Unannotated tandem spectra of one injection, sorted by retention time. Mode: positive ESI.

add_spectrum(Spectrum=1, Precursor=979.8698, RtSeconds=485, data=[(159.0228,0.078),(237.0299,0.084),(258.8102,0.084),(260.8161,0.090),(312.9586,0.078),(317.2991,0.084),(373.2745,0.085),(405.2921,0.084),(415.2859,0.081),(563.2174,0.106),(573.2775,0.100),(657.3867,0.087),(661.5121,0.117),(662.5125,0.114),(662.5733,0.141),(662.9590,0.093),(663.5735,1.000),(664.5715,0.335),(664.6697,0.104),(665.5733,0.092),(884.2072,0.084),(953.3611,0.081)])

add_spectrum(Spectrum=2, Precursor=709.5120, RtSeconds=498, data=[(151.1064,0.125),(179.0610,0.161),(197.1240,0.159),(205.9228,0.127),(207.0969,0.150),(267.7055,0.127),(315.1072,0.120),(320.1878,0.127),(353.2972,1.000),(354.3366,0.197),(355.2556,0.159),(356.3039,0.159),(360.1416,0.137),(378.2400,0.127),(378.2993,0.120),(381.2976,0.123),(500.3862,0.135),(539.2815,0.135),(609.2179,0.127),(671.3947,0.125),(706.5386,0.127),(707.4727,0.131)])

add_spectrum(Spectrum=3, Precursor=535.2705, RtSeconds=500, data=[(73.9783,0.054),(150.0550,0.057),(185.0722,0.054),(191.9171,0.053),(217.1196,0.054),(239.0972,0.056),(253.1867,0.055),(292.1797,0.057),(337.1647,0.062),(358.1036,0.060),(393.2347,0.069),(433.2036,0.070),(435.2564,0.077),(447.2163,0.117),(462.2435,0.066),(463.2858,0.065),(506.2254,0.108),(507.2722,0.276),(508.2705,0.065),(515.2443,0.076),(533.2562,0.110),(535.2687,1.000)])

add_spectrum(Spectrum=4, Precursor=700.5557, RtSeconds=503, data=[(133.0766,0.100),(161.1279,0.097),(179.1348,0.050),(181.9643,0.055),(258.8132,0.069),(281.1704,0.051),(293.2055,0.055),(299.1996,0.073),(310.0182,0.051),(319.9495,0.050),(337.1013,0.072),(338.1051,0.062),(349.2701,1.000),(350.2712,0.284),(351.2762,0.059),(354.2580,0.054),(371.2475,0.076),(449.2364,0.057),(509.2625,0.053),(532.2449,0.054),(628.9446,0.052),(700.5488,0.068)])

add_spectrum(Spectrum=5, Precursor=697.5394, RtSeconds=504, data=[(111.0675,0.053),(117.0848,0.046),(123.1041,0.042),(165.1192,0.040),(179.1378,0.043),(189.0936,0.041),(189.1537,0.038),(191.0972,0.051),(206.9338,0.041),(237.0725,0.053),(254.8161,0.061),(293.2150,0.039),(337.1020,0.180),(338.1090,0.063),(347.2611,0.038),(349.2702,1.000),(349.7310,0.039),(350.2742,0.220),(351.2750,0.063),(381.2783,0.046),(382.3076,0.047),(449.2396,0.053)])

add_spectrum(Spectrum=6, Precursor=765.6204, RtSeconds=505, data=[(111.0906,0.095),(184.0659,0.095),(256.8163,0.098),(260.8158,0.091),(272.7870,0.083),(314.7790,0.087),(321.0384,0.099),(355.6512,0.086),(361.1683,0.081),(365.3359,0.081),(367.7738,0.080),(372.7351,0.092),(376.7310,0.080),(380.1844,0.081),(381.2951,0.619),(382.2987,0.185),(383.2963,0.123),(385.2371,0.142),(407.3106,1.000),(408.3111,0.229),(439.4261,0.081),(523.4077,0.090)])

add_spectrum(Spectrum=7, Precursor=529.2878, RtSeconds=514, data=[(97.0515,0.119),(98.9705,0.126),(111.1055,0.133),(161.0551,0.179),(176.0574,0.131),(195.0005,0.156),(204.0850,0.161),(217.1171,0.158),(262.2512,0.333),(276.8313,0.135),(282.1353,0.119),(282.9840,0.126),(290.0401,0.161),(312.0665,0.133),(395.9822,0.154),(449.2422,0.619),(450.2402,0.151),(451.2547,1.000),(452.2576,0.372),(454.2560,0.131),(511.2720,0.154),(514.4114,0.156)])

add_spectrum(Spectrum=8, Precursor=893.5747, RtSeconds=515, data=[(111.0866,0.047),(147.1109,0.052),(187.1335,0.052),(234.1649,0.055),(255.2091,0.052),(271.1156,0.047),(312.1961,0.045),(342.2028,0.048),(360.7573,0.047),(387.2527,0.045),(451.2567,0.080),(462.8200,0.055),(483.2803,0.074),(485.2491,0.047),(486.2469,0.048),(511.2634,0.045),(535.3596,0.045),(569.1635,0.048),(573.6159,0.048),(764.8347,0.052),(854.6093,0.045),(893.5751,1.000)])

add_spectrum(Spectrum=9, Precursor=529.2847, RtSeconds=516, data=[(52.9360,0.170),(81.0236,0.120),(133.0906,0.102),(144.8794,0.106),(150.9967,0.108),(197.1243,0.124),(206.8913,0.122),(209.1219,0.116),(215.1471,0.102),(256.2519,0.118),(262.2501,0.122),(323.2011,0.112),(382.2927,0.110),(385.2914,0.108),(444.2489,0.106),(449.2378,0.293),(451.2537,1.000),(452.2654,0.148),(453.2691,0.128),(463.3419,0.106),(473.3007,0.172),(511.2797,0.184)])

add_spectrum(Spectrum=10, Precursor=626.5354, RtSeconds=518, data=[(59.9740,0.076),(85.0151,0.224),(86.0180,0.079),(97.0866,0.089),(116.0696,0.097),(118.0766,0.078),(121.0898,0.081),(180.0841,0.074),(212.9685,0.079),(216.9206,0.087),(248.1479,0.074),(258.8326,0.094),(272.1442,0.091),(283.1870,0.181),(340.1977,0.074),(380.0492,0.090),(388.7051,0.085),(429.2518,0.093),(451.2525,0.161),(537.1039,0.074),(568.4757,0.078),(626.5335,1.000)])

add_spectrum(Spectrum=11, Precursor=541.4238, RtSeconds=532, data=[(89.0484,0.103),(95.0763,0.064),(101.0584,0.069),(104.0928,0.075),(133.0956,0.065),(141.9846,0.064),(195.0787,0.057),(196.0629,0.062),(197.0719,0.067),(213.1376,0.075),(219.1229,0.073),(305.1596,0.057),(331.2607,0.065),(344.2036,0.062),(367.3160,0.117),(424.2215,0.073),(438.2415,0.079),(497.4050,0.174),(498.3983,0.096),(505.7209,0.066),(539.6089,0.067),(541.4241,1.000)])

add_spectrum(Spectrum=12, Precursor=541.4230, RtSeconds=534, data=[(102.0560,0.069),(104.0946,0.080),(125.0532,0.088),(140.0037,0.067),(140.9840,0.077),(151.0042,0.095),(159.1133,0.076),(168.0302,0.142),(169.0203,0.072),(210.0949,0.072),(217.1064,0.076),(243.0732,0.070),(244.8431,0.066),(310.1730,0.072),(313.2616,0.067),(325.2022,0.068),(400.2809,0.066),(423.2230,0.089),(463.2397,0.069),(529.4020,0.072),(539.2814,0.090),(541.4230,1.000)])

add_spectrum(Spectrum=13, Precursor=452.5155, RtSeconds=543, data=[(87.9185,0.098),(112.9898,0.121),(136.0470,0.092),(151.0039,0.094),(156.9538,0.142),(164.9126,0.115),(203.0319,0.109),(211.1389,0.107),(240.8557,0.113),(242.2646,0.105),(251.0908,0.088),(253.9592,0.121),(254.0384,0.117),(254.1430,0.100),(288.0017,0.119),(298.1772,0.119),(310.1795,0.109),(355.1756,0.146),(386.6854,0.107),(401.1129,0.113),(423.2231,0.096),(452.5175,1.000)])

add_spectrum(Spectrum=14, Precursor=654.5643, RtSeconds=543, data=[(85.0160,0.132),(86.0309,0.184),(109.0508,0.198),(111.0676,0.141),(135.1095,0.152),(175.1456,0.127),(184.8803,0.134),(207.1714,0.141),(245.2286,0.139),(283.2601,0.139),(297.1996,0.186),(312.2310,0.127),(337.1101,0.170),(369.0121,0.152),(397.3475,0.132),(424.2227,0.220),(471.2268,0.132),(513.2120,0.143),(518.3632,0.159),(577.4716,0.152),(652.5412,0.291),(654.5638,1.000)])

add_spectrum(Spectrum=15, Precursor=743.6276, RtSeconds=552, data=[(91.0422,0.122),(123.0689,0.122),(124.1076,0.122),(151.0674,0.130),(161.0826,0.128),(218.9161,0.124),(279.0911,0.131),(314.7772,0.154),(367.7819,0.171),(369.7858,0.182),(372.7320,0.240),(380.3104,0.407),(382.3270,0.148),(399.3164,0.131),(422.7813,0.131),(423.2474,0.131),(425.7480,0.206),(439.3904,0.133),(475.8033,0.133),(684.2401,0.141),(741.6136,0.189),(743.6293,1.000)])

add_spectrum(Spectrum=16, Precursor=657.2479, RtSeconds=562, data=[(174.0978,0.170),(182.1177,0.136),(210.9372,0.138),(257.0739,0.143),(429.3227,0.136),(455.2397,0.250),(483.2893,0.172),(537.2037,0.136),(579.2139,0.553),(580.2230,0.201),(581.2170,0.191),(582.2136,0.205),(593.2786,0.184),(603.2704,0.164),(607.2106,0.612),(609.2252,0.176),(625.2052,0.168),(639.2350,1.000),(640.2416,0.589),(641.2296,0.298),(654.6590,0.136),(657.2404,0.222)])

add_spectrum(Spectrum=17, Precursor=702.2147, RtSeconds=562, data=[(145.0519,0.168),(167.0464,0.215),(223.0595,0.599),(225.0514,0.211),(270.9589,0.162),(281.0478,0.204),(285.0023,0.264),(298.0844,0.224),(299.0585,0.370),(300.0569,0.313),(301.0552,0.188),(341.0103,0.202),(355.0710,1.000),(356.0660,0.426),(357.0677,0.621),(359.0252,0.375),(359.0607,0.288),(371.1008,0.468),(429.0888,0.255),(445.1199,0.224),(447.1096,0.248),(455.2481,0.250)])

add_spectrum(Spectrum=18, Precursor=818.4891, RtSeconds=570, data=[(140.0622,0.147),(184.0674,0.206),(189.1236,0.145),(227.1512,0.133),(231.1988,0.130),(237.1736,0.173),(288.9738,0.168),(323.2398,0.156),(342.2059,0.149),(389.2144,0.147),(423.2798,0.161),(430.6992,0.133),(441.2114,0.133),(457.2594,0.137),(509.2620,0.152),(513.2025,0.159),(560.2863,0.130),(590.5780,0.154),(745.5773,0.145),(760.5325,1.000),(761.5361,0.787),(762.5350,0.166)])

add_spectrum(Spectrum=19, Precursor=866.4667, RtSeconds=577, data=[(137.1020,0.117),(214.1570,0.139),(238.8518,0.125),(249.1231,0.113),(258.1617,0.107),(271.0700,0.105),(309.8615,0.107),(370.7292,0.101),(376.7165,0.143),(467.2529,0.105),(472.6698,0.119),(474.7899,0.105),(488.6537,0.117),(496.3538,0.105),(531.3338,0.139),(609.2365,0.133),(650.1954,0.103),(750.5489,1.000),(750.6431,0.135),(751.5519,0.388),(752.5654,0.176),(864.4648,0.107)])

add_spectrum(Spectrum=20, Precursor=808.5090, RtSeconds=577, data=[(87.0298,0.097),(117.8997,0.119),(133.1000,0.082),(159.0357,0.072),(217.1407,0.076),(263.2268,0.076),(267.1049,0.083),(276.2694,0.082),(282.8638,0.078),(354.2366,0.083),(393.8926,0.074),(446.2839,0.089),(456.2520,0.078),(522.3229,0.085),(526.3182,0.082),(543.1664,0.081),(575.6180,0.074),(651.9763,0.075),(749.3514,0.076),(750.5481,1.000),(751.5540,0.478),(806.5383,0.086)])

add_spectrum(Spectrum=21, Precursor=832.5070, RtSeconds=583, data=[(337.0999,0.061),(353.2795,0.055),(355.2588,0.057),(365.2003,0.072),(407.2203,0.061),(413.2678,0.049),(455.2526,0.056),(457.7872,0.052),(461.7608,0.063),(485.8298,0.053),(516.3523,0.048),(517.2154,0.057),(573.1788,0.059),(608.5698,0.051),(671.5563,0.056),(711.2989,0.048),(774.4260,0.051),(774.5500,1.000),(774.6324,0.167),(775.5497,0.267),(776.5575,0.063),(777.5695,0.055)])

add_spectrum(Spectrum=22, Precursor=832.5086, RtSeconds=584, data=[(115.0673,0.114),(251.1132,0.082),(291.2091,0.082),(293.8748,0.099),(310.1273,0.094),(312.7796,0.080),(325.2343,0.083),(328.9230,0.083),(406.8428,0.103),(455.7993,0.086),(459.7888,0.083),(461.7450,0.094),(461.8243,0.082),(495.3484,0.119),(537.3947,0.086),(594.7363,0.089),(596.4537,0.088),(651.5037,0.082),(695.4663,0.105),(774.5481,1.000),(775.5555,0.278),(776.5715,0.201)])

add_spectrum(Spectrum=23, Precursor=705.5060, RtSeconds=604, data=[(115.0587,0.201),(177.1060,0.287),(213.1573,0.159),(222.1637,0.198),(227.0976,0.162),(230.0460,0.156),(241.1429,0.191),(254.9996,0.185),(341.2045,0.166),(368.2263,0.162),(408.2191,0.175),(423.3050,0.159),(447.1278,0.159),(491.3523,0.198),(509.2795,0.191),(617.3094,0.159),(619.1727,0.194),(634.4614,0.178),(646.1412,0.182),(702.5558,0.274),(703.4916,0.220),(705.5027,1.000)])

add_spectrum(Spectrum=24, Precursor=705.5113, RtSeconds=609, data=[(111.0755,0.173),(119.0769,0.151),(135.1051,0.157),(183.1116,0.149),(196.8733,0.153),(229.1937,0.171),(236.1466,0.146),(237.2079,0.146),(285.2257,0.173),(287.2571,0.144),(335.1353,0.160),(341.2917,0.140),(357.1908,0.151),(360.1273,0.153),(360.2593,0.153),(365.2052,0.326),(385.2794,0.140),(510.2674,0.213),(536.3356,0.144),(545.3782,0.144),(703.4962,0.448),(705.5012,1.000)])

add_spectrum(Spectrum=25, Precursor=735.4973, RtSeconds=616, data=[(139.0669,0.133),(152.1326,0.135),(196.8633,0.182),(227.1190,0.133),(233.0169,0.163),(250.8962,0.147),(256.8138,0.277),(265.2563,0.163),(312.7695,0.152),(360.8232,0.204),(362.8259,0.538),(364.8259,0.147),(374.7424,0.156),(420.7944,0.140),(422.7252,0.154),(478.2663,0.173),(494.5530,0.135),(521.0972,0.161),(545.5784,0.147),(566.4645,0.140),(622.9290,0.135),(735.5003,1.000)])

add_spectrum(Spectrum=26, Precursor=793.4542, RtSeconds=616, data=[(120.9829,0.126),(176.0892,0.139),(211.0788,0.128),(321.9734,0.146),(325.1523,0.128),(374.7314,0.164),(383.1646,0.144),(388.7100,0.130),(443.3200,0.124),(446.9310,0.188),(450.2487,0.122),(477.0455,0.150),(479.0840,0.130),(535.5123,0.124),(552.6027,0.153),(580.2873,0.142),(586.3511,0.133),(616.5501,0.124),(711.3467,0.126),(735.5027,1.000),(736.5038,0.553),(736.5753,0.232)])

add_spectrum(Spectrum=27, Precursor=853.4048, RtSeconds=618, data=[(117.0788,0.136),(158.0896,0.127),(210.8797,0.134),(233.1729,0.203),(254.8260,0.190),(256.8293,0.125),(282.7170,0.145),(345.1961,0.119),(430.6925,0.138),(447.0616,0.121),(455.2528,0.130),(471.6944,0.140),(494.6512,0.145),(532.6195,0.147),(578.7419,0.123),(623.2469,0.121),(685.4811,0.188),(731.5723,0.140),(733.5414,0.134),(735.4954,1.000),(736.5079,0.359),(737.5016,0.158)])

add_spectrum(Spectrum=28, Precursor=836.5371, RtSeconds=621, data=[(117.0375,0.049),(147.0697,0.050),(148.0792,0.057),(173.1438,0.055),(211.0377,0.048),(227.2082,0.051),(239.1217,0.047),(254.8192,0.059),(299.0598,0.047),(342.7688,0.044),(404.1760,0.044),(462.1738,0.044),(505.1733,0.053),(525.0736,0.053),(550.5141,0.045),(576.5563,0.055),(700.3173,0.046),(711.5459,0.050),(775.5193,0.048),(778.5779,1.000),(779.5833,0.408),(780.5853,0.226)])

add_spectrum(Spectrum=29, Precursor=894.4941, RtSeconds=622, data=[(80.9340,0.072),(197.0681,0.074),(209.0899,0.072),(230.1271,0.099),(258.8132,0.105),(291.2086,0.079),(295.1570,0.095),(304.8006,0.070),(363.1317,0.081),(408.8413,0.079),(418.9924,0.065),(539.1462,0.078),(659.0233,0.073),(672.5643,0.076),(701.0273,0.083),(778.5833,1.000),(778.7167,0.117),(779.5839,0.318),(779.6600,0.095),(780.4262,0.073),(780.5989,0.105),(781.5817,0.109)])

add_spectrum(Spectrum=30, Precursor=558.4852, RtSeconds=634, data=[(89.0444,0.042),(97.1082,0.036),(147.0507,0.043),(148.1085,0.047),(163.1432,0.043),(164.1554,0.046),(196.8618,0.041),(200.8484,0.039),(211.0323,0.040),(215.0773,0.047),(216.1223,0.045),(237.0945,0.039),(247.1096,0.037),(264.2726,0.039),(296.7136,0.039),(305.2422,0.038),(311.1400,0.042),(312.7937,0.052),(353.2418,0.037),(390.2984,0.037),(460.4499,0.054),(558.4866,1.000)])

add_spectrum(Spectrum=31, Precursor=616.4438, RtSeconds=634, data=[(80.9325,0.066),(130.1303,0.057),(179.0985,0.058),(181.0781,0.066),(185.1320,0.056),(200.1081,0.066),(217.0380,0.055),(223.1249,0.053),(249.1576,0.090),(387.2412,0.063),(434.9714,0.055),(454.3152,0.059),(455.3496,0.053),(488.3915,0.053),(521.3318,0.059),(523.5544,0.057),(558.4857,1.000),(559.4888,0.526),(560.4911,0.131),(568.0167,0.069),(613.3206,0.071),(614.5470,0.054)])

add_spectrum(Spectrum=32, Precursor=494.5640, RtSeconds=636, data=[(88.0939,0.142),(119.0791,0.131),(123.0669,0.120),(125.0776,0.118),(133.0953,0.127),(134.1755,0.101),(135.1074,0.116),(147.0002,0.092),(152.9452,0.101),(165.0405,0.094),(168.0628,0.112),(249.9051,0.122),(252.0498,0.114),(258.8106,0.131),(307.1095,0.129),(309.9210,0.094),(338.1444,0.118),(421.1732,0.097),(430.1096,0.129),(437.2714,0.120),(441.2920,0.129),(494.5673,1.000)])

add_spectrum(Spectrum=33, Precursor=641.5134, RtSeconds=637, data=[(85.0161,0.146),(124.0791,0.121),(145.0854,0.137),(161.0098,0.124),(213.1633,0.124),(213.9506,0.143),(225.1011,0.128),(243.1911,0.152),(246.1734,0.128),(283.2614,0.137),(322.1801,0.152),(329.3488,0.130),(351.1751,0.128),(375.2519,0.201),(504.4511,0.137),(514.2628,0.121),(584.5034,0.143),(585.2873,0.139),(587.5469,0.166),(639.3362,0.126),(639.5060,0.208),(641.5127,1.000)])

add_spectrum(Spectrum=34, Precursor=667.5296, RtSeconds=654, data=[(101.0524,0.133),(113.0483,0.163),(198.1224,0.144),(204.0734,0.133),(204.1643,0.142),(274.1393,0.140),(283.3089,0.128),(314.2092,0.126),(339.1362,0.144),(409.8846,0.128),(421.3166,0.135),(429.2902,0.130),(448.4160,0.135),(487.4308,0.151),(596.1782,0.130),(602.4998,0.126),(611.9293,0.135),(637.5109,0.137),(660.4197,0.128),(664.5051,0.174),(665.5161,0.330),(667.5319,1.000)])

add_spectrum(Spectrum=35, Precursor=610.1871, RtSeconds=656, data=[(93.0837,0.096),(147.0029,0.107),(149.0349,0.194),(167.0513,0.127),(221.0777,0.354),(239.0902,0.301),(240.0921,0.137),(269.0027,0.130),(281.0484,0.187),(285.0056,0.172),(286.0074,0.113),(299.0582,0.227),(299.1093,0.146),(300.0565,0.158),(301.0480,0.099),(355.0656,1.000),(356.0718,0.215),(357.0691,0.199),(359.0455,0.106),(360.0216,0.097),(415.0419,0.097),(418.9895,0.197)])

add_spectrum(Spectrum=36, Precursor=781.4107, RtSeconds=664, data=[(82.9336,0.214),(115.0801,0.190),(124.0760,0.157),(192.1158,0.147),(196.8601,0.171),(211.0929,0.147),(214.8644,0.159),(256.8155,0.159),(258.8202,0.166),(284.9536,0.188),(370.7463,0.195),(376.7280,0.149),(379.9450,0.147),(402.2887,0.161),(432.6943,0.451),(474.9153,0.149),(488.6582,0.265),(549.8996,0.152),(564.5903,0.152),(663.4973,1.000),(664.5027,0.549),(665.4941,0.318)])

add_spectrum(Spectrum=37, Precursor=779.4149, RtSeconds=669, data=[(112.0760,0.054),(113.0653,0.050),(115.0750,0.056),(117.0590,0.086),(118.1115,0.117),(136.0452,0.058),(138.8936,0.050),(179.0564,0.060),(247.1633,0.075),(254.8199,0.049),(258.8271,0.064),(336.2796,0.050),(351.2310,0.098),(352.2362,0.057),(376.7868,0.072),(407.2650,0.053),(407.3051,0.054),(486.6677,0.049),(663.4979,1.000),(664.5010,0.532),(665.1962,0.050),(665.5116,0.206)])

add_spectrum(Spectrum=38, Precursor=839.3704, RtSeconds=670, data=[(126.0559,0.100),(142.1718,0.104),(175.1147,0.103),(176.0710,0.103),(178.1251,0.132),(181.1176,0.098),(196.0768,0.095),(196.8583,0.100),(198.8580,0.227),(226.8527,0.109),(372.7404,0.117),(517.8134,0.092),(564.9711,0.092),(577.4900,0.093),(663.4981,1.000),(663.6232,0.161),(664.5042,0.744),(665.5089,0.249),(666.4990,0.196),(691.3850,0.114),(715.5277,0.101),(779.0031,0.109)])

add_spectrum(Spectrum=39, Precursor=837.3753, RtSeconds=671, data=[(174.1511,0.164),(176.0887,0.182),(176.1111,0.168),(177.1044,0.150),(186.1216,0.141),(196.8593,0.228),(198.0168,0.168),(256.8278,0.129),(301.1282,0.143),(358.1476,0.127),(392.9362,0.168),(400.2918,0.164),(427.7321,0.145),(431.0894,0.159),(575.4824,0.157),(645.5692,0.129),(663.4991,1.000),(664.1360,0.147),(664.5001,0.516),(665.5122,0.150),(716.5488,0.157),(779.5992,0.141)])

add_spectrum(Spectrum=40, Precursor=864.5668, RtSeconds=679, data=[(133.0767,0.033),(216.9147,0.033),(245.1507,0.032),(291.1070,0.036),(370.7325,0.035),(430.6937,0.031),(461.7085,0.030),(504.0975,0.032),(524.2226,0.032),(554.1398,0.031),(592.5755,0.032),(641.5154,0.030),(665.5155,0.036),(688.7715,0.030),(717.5829,0.034),(739.0302,0.035),(757.3156,0.030),(806.6126,1.000),(806.7065,0.031),(807.6130,0.471),(808.6129,0.161),(809.6134,0.036)])

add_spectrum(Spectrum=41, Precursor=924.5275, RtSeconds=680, data=[(101.0481,0.079),(119.0550,0.066),(259.2325,0.070),(269.1420,0.061),(335.1748,0.060),(420.2306,0.062),(431.0782,0.078),(513.2750,0.060),(779.0336,0.070),(806.6116,1.000),(806.6826,0.135),(807.6166,0.584),(807.7322,0.061),(808.1294,0.064),(808.6192,0.281),(808.7002,0.060),(809.6285,0.077),(810.6234,0.058),(811.3650,0.065),(811.5122,0.058),(922.0070,0.171),(923.0062,0.067)])

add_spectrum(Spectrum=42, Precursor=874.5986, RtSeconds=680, data=[(115.1034,0.158),(221.1336,0.146),(247.8380,0.173),(258.8239,0.131),(307.2560,0.168),(348.9392,0.163),(426.1106,0.153),(542.7576,0.156),(554.4253,0.144),(560.5081,0.141),(593.2769,0.181),(594.2716,0.131),(606.5546,0.205),(728.9915,0.134),(777.6249,0.144),(806.2261,0.149),(806.6074,1.000),(806.7455,0.294),(807.6104,0.730),(808.6147,0.240),(871.5593,0.317),(872.5649,0.188)])

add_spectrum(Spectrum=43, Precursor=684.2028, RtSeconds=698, data=[(221.0744,0.394),(225.0357,0.320),(239.0900,0.510),(240.0926,0.223),(295.0925,0.190),(299.0592,0.400),(340.2932,0.219),(355.0677,1.000),(357.0608,0.245),(359.0247,0.759),(360.0268,0.195),(361.0246,0.352),(361.0501,0.250),(371.2480,0.273),(417.0489,0.182),(429.0881,0.777),(430.0868,0.462),(431.0808,0.206),(432.0814,0.228),(474.9994,0.359),(489.0594,0.186),(551.3266,0.219)])

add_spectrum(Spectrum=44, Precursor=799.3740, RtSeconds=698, data=[(80.9341,0.139),(82.9299,0.164),(136.0772,0.137),(162.0556,0.146),(198.8609,0.250),(235.0205,0.125),(254.8169,0.130),(279.1544,0.173),(335.1895,0.144),(338.1440,0.150),(388.7053,0.139),(432.6938,0.214),(462.7643,0.130),(492.6523,0.155),(511.2731,0.139),(546.6136,0.144),(608.5550,0.146),(615.5867,0.130),(623.5034,1.000),(624.5025,0.583),(625.5029,0.150),(635.6736,0.148)])

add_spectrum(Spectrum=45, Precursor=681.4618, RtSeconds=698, data=[(141.8823,0.156),(201.0934,0.137),(221.0737,0.133),(225.0365,0.277),(239.0876,0.394),(256.8153,0.147),(285.0038,0.234),(299.0607,0.255),(350.9400,0.156),(355.0712,0.499),(359.0272,1.000),(360.0238,0.196),(372.7295,0.141),(418.9950,0.133),(429.0853,0.166),(431.0826,0.194),(495.2679,0.184),(526.9983,0.139),(607.3935,0.184),(623.5024,0.160),(624.5015,0.150),(663.4583,0.226)])

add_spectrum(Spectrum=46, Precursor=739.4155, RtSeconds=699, data=[(117.0996,0.126),(256.8105,0.224),(258.8094,0.123),(259.3246,0.119),(291.2249,0.138),(312.7831,0.182),(314.7746,0.103),(322.9177,0.126),(331.1713,0.117),(362.8244,0.157),(365.7806,0.216),(375.2809,0.128),(389.2528,0.130),(415.8439,0.109),(420.7730,0.149),(487.3181,0.105),(530.7406,0.109),(621.6462,0.111),(623.4986,1.000),(624.4960,0.402),(719.5471,0.119),(730.4446,0.107)])

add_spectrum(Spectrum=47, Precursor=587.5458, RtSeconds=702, data=[(151.9975,0.137),(155.0569,0.157),(175.0275,0.117),(196.8621,0.117),(198.0857,0.135),(223.0922,0.112),(254.8145,0.124),(269.0053,0.128),(298.8782,0.133),(330.1894,0.119),(341.3210,0.106),(353.0027,0.103),(362.1255,0.124),(382.1919,0.103),(399.2126,0.137),(403.2673,0.146),(412.1609,0.130),(415.1973,0.137),(417.2210,0.112),(519.2694,0.106),(558.7734,0.108),(587.5500,1.000)])

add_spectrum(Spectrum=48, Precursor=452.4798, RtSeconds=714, data=[(85.0872,0.085),(99.0333,0.070),(112.9884,0.083),(139.0285,0.085),(145.0631,0.083),(147.0042,0.074),(156.9518,0.086),(158.1460,0.083),(162.9191,0.079),(170.9504,0.081),(200.1888,0.092),(201.1998,0.074),(211.1064,0.074),(228.2262,0.109),(242.2638,0.074),(279.1234,0.073),(284.2883,0.074),(309.1605,0.099),(351.1137,0.072),(354.3656,0.082),(410.3892,0.077),(452.4787,1.000)])

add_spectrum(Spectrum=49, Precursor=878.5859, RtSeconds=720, data=[(84.0454,0.160),(194.0440,0.112),(206.8872,0.194),(214.2560,0.125),(219.1666,0.149),(221.1103,0.123),(228.1206,0.102),(256.8093,0.141),(258.8132,0.104),(412.8797,0.100),(430.6967,0.123),(451.2909,0.178),(548.6212,0.145),(550.6074,0.102),(614.9908,0.100),(641.5259,0.125),(642.5038,0.117),(679.7872,0.104),(691.5254,0.182),(820.6261,1.000),(820.8101,0.213),(821.6387,0.797)])

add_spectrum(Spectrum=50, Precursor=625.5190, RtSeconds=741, data=[(88.0586,0.151),(96.0680,0.142),(97.0536,0.147),(100.9065,0.140),(106.0635,0.140),(108.0692,0.379),(111.1045,0.144),(119.0793,0.138),(147.1104,0.156),(148.1142,0.165),(164.1507,0.140),(259.2318,0.282),(260.2714,0.167),(276.2648,1.000),(277.2679,0.517),(294.2755,0.302),(294.3391,0.138),(328.3097,0.373),(329.3183,0.156),(359.1854,0.144),(494.5401,0.142),(625.5178,0.657)])

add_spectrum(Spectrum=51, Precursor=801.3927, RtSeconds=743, data=[(80.9324,0.131),(115.0610,0.134),(138.0908,0.121),(151.0066,0.162),(163.0874,0.159),(187.0466,0.127),(196.8573,0.144),(198.8569,0.131),(205.1110,0.129),(214.8325,0.142),(223.0893,0.121),(254.8157,0.134),(258.8074,0.116),(283.8374,0.129),(303.9447,0.153),(339.8023,0.188),(498.7966,0.121),(517.7034,0.127),(544.6263,0.123),(575.6463,0.119),(625.5166,1.000),(626.5251,0.524)])

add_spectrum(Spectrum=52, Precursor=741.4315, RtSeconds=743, data=[(80.9306,0.056),(157.0163,0.060),(196.8566,0.070),(204.1185,0.060),(207.1031,0.070),(214.8412,0.066),(223.1220,0.065),(243.1817,0.071),(356.0421,0.057),(359.1697,0.068),(371.7672,0.057),(372.7321,0.082),(377.0832,0.071),(427.2079,0.057),(576.4813,0.073),(625.5174,1.000),(625.6601,0.066),(626.5190,0.430),(627.5190,0.129),(644.5611,0.061),(737.6323,0.063),(738.4586,0.065)])

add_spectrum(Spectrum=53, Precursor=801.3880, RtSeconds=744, data=[(95.0734,0.162),(123.0665,0.132),(196.8556,0.250),(198.8522,0.246),(256.8132,0.134),(256.8436,0.140),(276.2619,0.136),(344.9842,0.132),(408.9215,0.123),(471.6924,0.147),(474.0699,0.129),(478.6689,0.147),(490.6755,0.125),(495.0022,0.132),(506.7113,0.125),(548.6498,0.136),(601.5682,0.118),(625.5168,1.000),(626.5161,0.726),(627.5148,0.208),(631.5806,0.118),(687.4410,0.136)])

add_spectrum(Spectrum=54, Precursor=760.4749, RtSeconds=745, data=[(149.0411,0.166),(175.1246,0.154),(256.8139,0.175),(258.8058,0.256),(288.2612,0.152),(310.0391,0.161),(314.7779,0.171),(335.2545,0.145),(372.7462,0.182),(430.6892,0.159),(432.6857,0.163),(438.9387,0.173),(488.6560,0.187),(490.6558,0.355),(541.6582,0.154),(548.6221,0.360),(552.6100,0.175),(559.5101,0.168),(580.9557,0.149),(644.5548,1.000),(645.5663,0.407),(646.5613,0.284)])

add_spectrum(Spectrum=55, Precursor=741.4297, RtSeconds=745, data=[(98.9050,0.100),(146.9949,0.091),(191.0999,0.100),(195.0417,0.096),(211.0376,0.103),(233.9546,0.100),(267.0942,0.098),(268.9917,0.118),(277.2077,0.130),(290.7642,0.125),(333.1902,0.107),(367.7780,0.129),(369.7783,0.170),(370.7377,0.118),(409.2191,0.103),(422.7645,0.098),(475.8115,0.101),(523.2075,0.100),(620.3692,0.101),(625.5149,1.000),(626.5148,0.261),(738.6673,0.092)])

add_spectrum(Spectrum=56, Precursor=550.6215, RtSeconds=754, data=[(82.9289,0.137),(109.0546,0.137),(181.8973,0.137),(185.0613,0.115),(190.0171,0.199),(195.0918,0.111),(196.8608,0.365),(221.1010,0.124),(226.2414,0.142),(233.0162,0.241),(249.9360,0.119),(256.8237,0.124),(283.1607,0.128),(287.1453,0.150),(298.3452,0.135),(311.8797,0.139),(315.1779,0.142),(372.7292,0.117),(374.1274,0.122),(531.9974,0.161),(547.3790,0.130),(550.6268,1.000)])

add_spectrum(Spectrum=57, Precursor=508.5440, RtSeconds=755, data=[(80.9341,0.082),(88.0584,0.067),(95.0728,0.055),(136.0448,0.061),(154.8465,0.062),(184.9506,0.053),(206.9055,0.050),(208.9724,0.052),(233.0649,0.058),(253.2470,0.061),(256.2597,0.169),(270.3084,0.067),(281.8646,0.049),(285.2925,0.050),(306.2012,0.067),(313.1592,0.050),(333.2198,0.050),(334.2112,0.057),(451.1763,0.052),(453.2333,0.052),(472.4662,0.060),(508.5429,1.000)])

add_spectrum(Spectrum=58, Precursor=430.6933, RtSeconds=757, data=[(79.8964,0.299),(82.9288,0.402),(90.9645,0.335),(140.8941,0.335),(150.1136,0.320),(180.0068,0.299),(190.0158,0.387),(196.8589,1.000),(198.8530,0.505),(200.8523,0.351),(212.0296,0.325),(254.8265,0.495),(256.8140,0.567),(258.8110,0.454),(311.2939,0.371),(313.0121,0.294),(313.1556,0.314),(317.0620,0.345),(369.9713,0.304),(372.1732,0.314),(373.2516,0.464),(375.1011,0.320)])

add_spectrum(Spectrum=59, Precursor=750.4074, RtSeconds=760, data=[(177.1594,0.138),(216.9301,0.124),(250.8775,0.147),(254.8187,0.200),(372.7367,0.299),(374.7372,0.325),(430.6951,0.385),(430.7413,0.157),(431.7444,0.133),(432.6899,0.501),(445.0968,0.135),(454.2314,0.133),(456.8874,0.166),(482.7485,0.161),(485.6955,0.138),(510.5647,0.207),(561.2867,0.135),(709.3847,1.000),(710.3848,0.323),(711.3797,0.340),(712.3789,0.475),(713.3953,0.138)])

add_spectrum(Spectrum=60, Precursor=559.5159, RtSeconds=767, data=[(80.9340,0.107),(124.0722,0.118),(147.0022,0.127),(178.1046,0.109),(189.0417,0.148),(191.1165,0.125),(196.8589,0.111),(197.0738,0.109),(198.8496,0.134),(203.8824,0.113),(229.9523,0.111),(297.9573,0.148),(309.1159,0.123),(321.1169,0.167),(381.1348,0.137),(381.1812,0.139),(384.1485,0.157),(412.1359,0.120),(454.9586,0.120),(473.4255,0.125),(557.4228,0.113),(559.5168,1.000)])

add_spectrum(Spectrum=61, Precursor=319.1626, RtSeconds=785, data=[(77.0219,0.080),(95.8676,0.070),(98.9264,0.072),(107.0458,0.067),(140.8912,0.058),(165.1213,0.078),(182.0897,0.101),(212.0978,0.122),(213.1060,0.379),(215.0986,0.086),(236.0995,0.126),(237.1066,0.162),(238.0972,0.060),(239.1055,0.194),(249.1311,0.063),(261.1050,0.084),(276.1223,0.062),(278.1330,0.154),(279.1328,0.075),(280.1504,0.062),(303.1330,0.062),(319.1619,1.000)])

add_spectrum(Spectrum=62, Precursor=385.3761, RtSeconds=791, data=[(95.0754,0.131),(109.0902,0.081),(120.0724,0.172),(140.0552,0.079),(150.0599,0.108),(177.1059,0.095),(186.0959,0.125),(238.0870,0.068),(246.1290,0.129),(255.1136,0.131),(258.1294,0.060),(268.1481,0.079),(275.0146,0.085),(283.0939,0.129),(317.0583,0.081),(317.1574,0.100),(324.1700,0.071),(324.3202,1.000),(325.3345,0.197),(326.3354,0.077),(339.2083,0.062),(366.2296,0.064)])

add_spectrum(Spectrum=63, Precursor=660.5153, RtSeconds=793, data=[(60.0757,0.122),(81.0557,0.163),(119.0724,0.183),(147.1108,0.146),(148.9272,0.169),(196.2069,0.134),(225.2140,0.128),(226.9431,0.124),(226.9836,0.159),(245.9544,0.140),(262.2466,0.610),(274.2548,0.132),(280.2680,0.157),(296.2522,0.402),(298.2458,0.134),(486.4619,0.221),(516.4769,1.000),(517.4772,0.365),(518.4763,0.128),(534.4874,0.683),(535.4866,0.478),(536.4935,0.196)])

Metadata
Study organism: Porites
MS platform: maXis
Sample: method: maXis QTOF
Study: Coral Interface Metabolomics
